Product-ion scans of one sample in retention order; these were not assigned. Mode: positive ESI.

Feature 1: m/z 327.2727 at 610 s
m/z I(rel)
69.053 54
81.110 175
87.069 47
109.072 150
123.134 177
125.037 153
133.043 55
135.037 56
137.166 193
139.113 52
147.154 49
149.126 68
151.132 91
159.147 53
165.163 43
170.948 91
179.146 46
183.104 46
185.237 66
189.034 75
201.075 42
203.149 43
207.047 51
217.120 59
221.194 66
231.157 44
239.245 52
251.161 54
253.117 97
257.235 89
267.246 85
271.320 64
275.241 57
293.243 60
296.281 60
309.305 999

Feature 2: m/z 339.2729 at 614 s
m/z I(rel)
81.086 82
109.122 166
123.115 183
125.110 78
135.175 105
137.174 140
149.148 116
151.146 121
155.193 48
161.184 60
171.201 52
179.148 113
191.182 64
193.197 52
197.173 50
201.172 88
207.145 58
211.153 59
215.091 44
229.159 105
233.260 52
243.197 73
247.289 86
251.242 62
257.190 102
265.255 198
269.215 81
279.286 91
283.168 98
287.330 48
289.302 371
293.292 74
297.238 48
303.362 109
311.237 83
321.246 999

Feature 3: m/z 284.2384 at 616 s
m/z I(rel)
283.204 32
283.227 70
283.264 502
284.055 14
284.146 36
284.211 32
284.239 999
284.268 161
284.297 107
284.331 13

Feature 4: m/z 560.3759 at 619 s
m/z I(rel)
136.999 40
173.106 417
179.041 48
196.038 146
255.158 206
278.168 999
542.441 41

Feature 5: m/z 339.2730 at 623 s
m/z I(rel)
109.129 169
123.077 159
135.077 68
137.129 127
149.162 68
151.187 129
155.172 88
161.133 55
163.093 86
177.157 116
179.198 130
185.206 54
187.196 64
191.169 68
193.172 62
201.226 56
205.174 85
207.238 58
209.180 89
211.169 68
215.225 76
229.148 106
241.202 47
243.196 71
257.324 62
269.221 52
279.153 79
281.265 45
283.163 69
287.184 88
289.253 312
293.213 79
297.226 59
303.286 64
320.049 50
321.201 999

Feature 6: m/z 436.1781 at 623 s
m/z I(rel)
167.940 143
185.128 50
251.235 41
418.197 999

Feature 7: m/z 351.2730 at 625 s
m/z I(rel)
123.119 163
135.048 78
137.091 112
149.119 146
151.176 94
163.076 121
165.152 95
171.165 118
172.157 92
177.129 162
189.231 70
191.031 174
203.146 61
205.179 108
213.165 62
216.952 68
218.128 110
219.172 110
223.185 63
231.235 87
233.172 97
235.085 66
237.148 63
241.245 65
245.243 85
277.279 87
281.274 67
290.319 83
291.185 82
293.222 76
299.237 67
301.245 615
315.292 78
332.329 103
333.254 999
334.237 65

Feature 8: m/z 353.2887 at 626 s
m/z I(rel)
83.108 90
97.111 134
109.082 464
111.075 156
123.089 411
125.105 117
137.075 276
149.176 135
151.120 317
161.085 81
163.116 135
165.092 162
177.182 139
191.124 206
193.172 183
197.104 144
205.129 94
207.208 103
211.199 87
215.133 80
219.168 103
229.209 102
233.167 118
265.252 119
271.224 88
275.238 90
293.249 95
295.246 101
297.300 129
302.372 82
303.321 403
307.220 147
317.300 221
325.362 94
334.300 243
335.237 999

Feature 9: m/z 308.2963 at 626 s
m/z I(rel)
93.105 48
95.118 65
114.044 230
123.075 105
128.153 309
142.031 561
147.121 54
149.116 87
156.046 788
163.183 101
168.119 64
170.187 388
171.148 78
175.182 85
176.144 66
179.211 193
182.228 43
184.212 586
189.147 54
196.127 296
198.222 398
210.257 230
212.132 442
218.197 85
221.164 92
224.173 272
226.250 564
237.254 46
238.272 300
240.242 41
245.197 999
249.147 59
252.308 292
263.176 560
266.228 61
290.335 167

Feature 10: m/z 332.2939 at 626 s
m/z I(rel)
331.227 43
331.288 20
331.342 232
332.061 9
332.154 17
332.205 31
332.240 425
332.296 999
332.334 104

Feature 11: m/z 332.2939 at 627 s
m/z I(rel)
97.122 90
119.105 73
121.147 152
122.052 128
153.083 74
155.065 73
160.137 80
162.997 110
169.189 217
200.104 78
211.101 145
212.189 152
216.129 101
227.033 78
236.278 149
237.263 98
240.266 74
241.093 80
248.183 242
250.145 119
255.098 135
261.112 122
262.218 125
266.298 72
269.149 388
270.197 137
274.234 166
275.295 220
276.285 127
287.178 143
290.236 179
297.269 116
299.242 83
304.295 225
314.346 935
315.209 999

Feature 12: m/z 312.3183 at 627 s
m/z I(rel)
228.233 369
229.237 902
230.240 113
312.318 999

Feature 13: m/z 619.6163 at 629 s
m/z I(rel)
99.921 308
105.070 828
121.102 706
123.042 556
124.907 339
126.886 376
154.894 321
161.824 420
197.915 353
237.073 375
429.981 376
511.414 378
511.758 367
559.468 999
584.054 424
586.341 390
601.363 437
601.519 765

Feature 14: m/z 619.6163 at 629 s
m/z I(rel)
310.298 820
447.424 48
452.767 71
459.383 60
505.337 41
520.423 59
524.257 42
531.536 144
543.687 49
545.418 74
557.537 63
559.388 267
561.423 98
573.528 93
575.369 43
583.469 152
587.267 78
601.516 999
602.481 140

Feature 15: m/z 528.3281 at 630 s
m/z I(rel)
131.008 668
147.015 94
197.067 123
225.078 999
301.117 565
302.972 47
405.225 82
433.263 125
509.366 73
510.358 84

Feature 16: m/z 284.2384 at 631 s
m/z I(rel)
283.208 18
283.219 10
283.234 14
283.241 17
283.264 999
284.146 15
284.210 11
284.239 318
284.268 273
284.296 54

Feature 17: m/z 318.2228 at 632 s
m/z I(rel)
109.099 93
113.111 155
124.161 84
133.074 97
169.034 70
177.212 129
193.139 107
196.133 450
203.176 73
209.194 174
210.208 95
218.194 104
219.162 281
221.116 113
222.189 158
223.212 265
227.260 76
233.205 91
236.123 226
240.130 136
248.257 106
251.141 90
252.304 70
255.218 96
258.274 88
260.103 200
261.174 179
262.298 418
275.220 217
276.212 186
283.070 189
293.263 122
299.206 390
300.220 999
301.084 686
303.205 87

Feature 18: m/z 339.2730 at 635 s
m/z I(rel)
81.057 87
97.086 55
101.079 46
111.115 79
121.060 51
123.061 129
135.014 67
137.068 145
149.163 71
151.100 121
161.128 55
163.032 70
165.168 97
177.087 79
179.181 69
193.237 85
197.102 68
207.159 70
209.075 57
211.171 90
221.157 53
229.251 77
243.234 46
251.223 59
257.245 92
265.324 45
275.225 74
279.140 71
283.254 79
287.268 73
289.294 406
293.301 82
303.194 98
311.284 43
321.236 999
322.366 68

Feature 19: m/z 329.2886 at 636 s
m/z I(rel)
95.131 40
97.079 114
111.090 70
115.053 43
137.171 41
185.124 46
255.119 74
259.134 40
263.175 75
268.273 999
273.166 65
311.290 769

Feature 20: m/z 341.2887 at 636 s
m/z I(rel)
83.087 195
101.096 75
111.132 236
123.164 206
151.150 131
165.134 91
171.037 96
183.122 72
185.041 113
189.178 129
193.177 103
197.100 92
199.154 92
203.228 148
209.142 206
213.238 78
217.225 123
229.164 81
231.275 99
235.275 75
245.201 97
253.301 86
257.195 103
259.138 295
267.011 76
271.310 146
273.225 83
281.232 161
285.214 139
291.344 234
299.238 101
305.238 66
309.296 93
322.146 113
323.277 999
324.247 74

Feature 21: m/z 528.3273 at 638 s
m/z I(rel)
131.023 601
147.103 109
197.068 118
209.004 86
225.049 999
235.179 40
301.114 548
303.146 45
329.174 67
405.175 107
433.215 138
509.440 94
510.393 149

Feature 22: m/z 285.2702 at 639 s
m/z I(rel)
67.077 178
73.097 134
83.118 519
96.077 352
97.075 632
102.063 46
107.098 157
108.118 155
111.145 242
114.101 54
123.162 260
124.168 303
135.061 327
136.105 551
137.117 147
138.144 146
139.076 115
140.164 53
149.150 200
150.056 318
151.017 117
153.073 80
154.054 273
164.184 277
171.208 89
172.175 61
178.227 129
182.232 49
197.100 49
201.183 47
219.225 307
220.269 999
237.225 90
238.279 680
240.278 244
267.165 52

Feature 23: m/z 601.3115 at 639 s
m/z I(rel)
419.230 137
483.260 64
497.289 105
523.297 999
583.484 46

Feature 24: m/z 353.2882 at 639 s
m/z I(rel)
95.129 232
97.095 156
109.084 392
111.109 123
123.074 343
125.167 111
137.130 319
149.121 86
151.163 300
163.183 123
165.064 194
177.202 96
179.211 133
191.060 161
193.225 256
197.169 136
205.192 103
207.179 115
215.131 104
219.063 85
229.126 115
233.257 139
247.050 103
255.197 83
257.192 91
265.074 169
271.187 126
283.241 93
293.182 142
295.097 84
297.206 109
303.284 439
309.297 89
317.220 206
334.401 149
335.263 999

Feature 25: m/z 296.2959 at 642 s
m/z I(rel)
122.010 75
123.129 70
128.119 273
142.117 480
151.144 46
156.162 242
170.160 331
172.130 105
177.179 64
181.207 52
184.198 335
185.085 53
197.212 70
200.216 58
213.158 59
214.145 57
218.036 96
226.274 378
233.267 239
236.215 202
240.249 347
250.203 167
251.263 120
253.268 60
254.213 354
278.242 999
279.286 124

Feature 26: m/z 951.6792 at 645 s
m/z I(rel)
343.195 108
361.206 292
379.217 562
397.228 236
603.446 65
621.458 94
647.436 571
665.448 999
683.458 261

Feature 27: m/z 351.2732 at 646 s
m/z I(rel)
95.133 74
109.084 129
123.150 120
127.156 62
135.133 87
137.114 100
149.102 114
151.150 137
163.128 134
171.029 201
172.071 68
177.152 86
179.204 53
203.207 78
205.055 109
213.146 56
217.073 78
218.113 82
219.211 123
225.206 52
233.080 65
241.202 54
269.231 77
275.207 51
290.225 136
291.156 100
293.247 73
299.310 103
301.289 439
305.243 92
309.272 66
315.249 101
323.400 61
332.378 151
333.247 999
334.203 53

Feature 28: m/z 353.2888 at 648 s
m/z I(rel)
81.116 92
83.060 62
97.110 123
109.086 349
121.096 70
123.126 448
149.174 121
151.134 269
161.157 87
177.177 226
183.102 67
191.164 168
193.229 207
197.022 129
203.220 63
205.245 62
207.143 200
209.253 63
215.219 92
219.164 97
229.229 84
243.268 118
247.280 70
257.133 84
265.185 162
271.303 108
279.255 67
293.275 117
297.292 79
303.326 424
307.205 88
309.184 68
311.257 90
317.257 157
335.309 999
336.416 67

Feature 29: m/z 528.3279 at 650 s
m/z I(rel)
121.009 70
131.035 999
197.049 408
207.073 118
209.080 337
225.066 622
251.082 129
301.113 696
303.115 49
329.183 213
405.192 646
509.419 167
510.347 131

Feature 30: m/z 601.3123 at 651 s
m/z I(rel)
419.208 119
483.262 76
497.227 129
523.267 999
583.409 42

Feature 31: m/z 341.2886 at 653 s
m/z I(rel)
83.115 146
97.091 215
101.054 68
111.090 308
123.135 195
125.125 181
137.105 206
139.070 96
149.170 80
151.154 75
163.200 65
171.139 73
179.187 82
189.055 109
193.046 109
197.191 100
199.146 71
203.202 111
209.125 114
215.091 76
217.177 104
225.229 68
231.194 101
243.230 62
245.255 110
253.170 70
257.177 96
259.238 62
271.244 66
281.248 96
285.280 161
295.228 79
305.255 64
322.664 193
323.282 999
324.326 62

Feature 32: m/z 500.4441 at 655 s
m/z I(rel)
123.127 44
149.020 44
181.150 41
249.123 46
311.139 41
312.244 44
333.297 108
334.320 92
351.405 64
357.290 44
365.341 57
369.444 44
370.266 112
383.474 45
394.388 150
395.317 191
401.210 148
411.349 63
412.229 92
418.281 90
422.323 101
437.310 104
440.356 163
442.311 835
452.298 44
454.527 63
455.301 50
458.417 114
464.396 91
468.353 79
472.350 66
482.324 999
483.364 308
491.465 60

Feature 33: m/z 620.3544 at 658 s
m/z I(rel)
317.126 64
393.185 155
421.185 253
497.202 999
499.261 58
602.470 64

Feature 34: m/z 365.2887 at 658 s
m/z I(rel)
95.067 96
109.082 217
123.089 163
135.074 70
137.143 157
149.144 124
151.175 72
165.134 122
173.050 81
175.150 73
179.181 102
189.136 77
191.160 181
203.208 92
205.161 149
217.241 77
219.272 124
231.265 74
239.239 71
241.117 125
245.289 119
255.122 81
259.289 88
261.077 77
269.130 101
283.222 75
289.296 79
305.232 102
309.251 82
313.269 77
315.339 594
319.264 111
329.235 97
337.061 93
346.363 170
347.292 999

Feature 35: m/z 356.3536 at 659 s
m/z I(rel)
95.042 54
119.153 43
161.150 42
213.166 40
222.226 61
223.107 45
257.241 47
258.251 46
259.171 42
272.257 66
273.252 49
274.127 110
286.098 114
295.217 42
296.291 106
298.218 60
310.214 67
314.319 80
320.209 45
328.288 43
337.365 83
338.281 999
339.308 179
356.348 520

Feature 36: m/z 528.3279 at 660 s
m/z I(rel)
131.058 74
209.098 999
225.136 334
301.191 82
329.167 285
405.236 608
509.446 116
510.453 93

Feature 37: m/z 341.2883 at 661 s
m/z I(rel)
81.086 80
97.043 153
101.062 48
109.124 186
111.138 215
115.122 55
123.077 119
125.006 99
137.095 131
142.987 54
149.124 53
151.119 125
157.085 48
165.174 59
171.042 72
179.209 53
185.225 64
189.161 99
199.162 65
203.151 72
217.234 93
231.249 94
243.272 52
245.240 79
253.185 73
257.273 51
259.290 54
271.220 97
281.212 100
285.292 97
289.348 87
291.347 155
295.163 57
305.284 65
323.240 999
324.318 58

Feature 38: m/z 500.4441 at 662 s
m/z I(rel)
103.010 300
105.071 322
141.032 266
149.024 336
153.994 290
162.934 303
197.205 324
198.149 779
207.988 319
228.114 281
242.212 562
349.964 361
393.143 337
482.366 999

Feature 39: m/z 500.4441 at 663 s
m/z I(rel)
137.083 40
149.123 53
198.146 65
242.307 69
281.133 74
331.270 40
332.185 52
333.339 150
337.279 42
339.188 44
356.149 63
366.398 42
368.256 83
370.280 66
395.309 57
401.328 55
415.031 47
417.781 49
426.282 47
437.189 46
440.094 111
441.381 119
442.393 713
454.428 43
458.382 134
464.476 65
465.375 108
468.140 44
482.387 999
483.372 293
492.040 42

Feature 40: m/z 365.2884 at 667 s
m/z I(rel)
95.132 132
109.079 204
121.052 101
123.065 195
135.100 130
137.103 141
149.161 113
163.079 122
177.146 107
179.116 123
189.219 92
191.175 122
205.223 146
217.216 87
219.135 99
221.202 85
233.172 97
239.092 133
247.115 78
255.200 95
259.208 97
265.181 96
269.206 99
291.328 79
295.225 85
305.188 82
307.326 118
309.190 196
313.311 132
315.309 614
319.357 83
323.217 77
329.246 152
346.321 141
347.277 999
348.299 85

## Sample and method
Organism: Homo sapiens
Acquired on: LTQ Orbitrap Velos
Study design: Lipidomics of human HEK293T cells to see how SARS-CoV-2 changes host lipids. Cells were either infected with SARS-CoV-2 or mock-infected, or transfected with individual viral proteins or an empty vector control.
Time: 24 h
Treatment: SARS-CoV-2 infection (USA-WA1/2020)
Strain: HEK293T-ACE2
Material: cells
Project: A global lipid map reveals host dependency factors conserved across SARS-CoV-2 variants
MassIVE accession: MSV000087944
